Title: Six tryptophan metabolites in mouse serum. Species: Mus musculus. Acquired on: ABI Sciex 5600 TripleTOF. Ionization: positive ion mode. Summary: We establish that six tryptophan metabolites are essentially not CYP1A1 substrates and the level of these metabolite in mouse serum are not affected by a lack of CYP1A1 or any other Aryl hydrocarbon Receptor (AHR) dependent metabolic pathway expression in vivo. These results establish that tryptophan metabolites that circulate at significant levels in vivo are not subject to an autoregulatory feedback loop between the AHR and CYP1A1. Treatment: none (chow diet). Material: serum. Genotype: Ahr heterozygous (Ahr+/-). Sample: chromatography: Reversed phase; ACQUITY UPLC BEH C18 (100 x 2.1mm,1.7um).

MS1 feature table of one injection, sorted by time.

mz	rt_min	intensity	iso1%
267.0978	9.46	8.6e2	-
427.2395	9.46	8.1e2	-
520.2685	9.46	8.0e2	-
524.7414	9.46	7.7e2	91
551.1974	9.46	7.5e2	-
561.3557	9.46	7.4e2	-
564.9100	9.46	7.2e2	-
486.6358	9.46	7.2e2	-
562.2276	9.46	7.2e2	-
527.2861	9.46	7.0e2	-
795.9254	9.46	6.6e2	140
629.2495	9.46	6.5e2	-
568.2058	9.46	6.3e2	-
276.6053	9.46	6.2e2	47
645.2584	9.46	5.6e2	-
545.7239	9.46	4.7e2	-
561.7289	9.46	4.7e2	-
557.2515	9.46	4.4e2	-
549.2692	9.46	4.4e2	-
285.1085	9.46	4.4e2	-
592.2186	9.46	4.2e2	-
821.3735	9.46	4.0e2	-
647.4176	9.46	3.8e2	-
607.4391	9.46	3.5e2	-
817.9068	9.46	3.4e2	-
329.1935	9.46	3.4e2	-
311.1834	9.46	3.3e2	-
240.6425	9.46	3.2e2	-
371.2029	9.46	2.4e2	-
251.1243	9.50	1.2e3	-
427.1928	9.50	8.3e2	-
654.2699	9.50	6.7e2	-
683.3765	9.50	6.6e2	-
387.2012	9.50	5.5e2	-
637.1935	9.50	4.6e2	-
567.2124	9.50	4.6e2	-
616.2122	9.50	3.3e2	-
581.3536	9.50	2.6e2	-
373.2203	9.50	2.3e2	-
211.1327	9.54	4.2e2	-
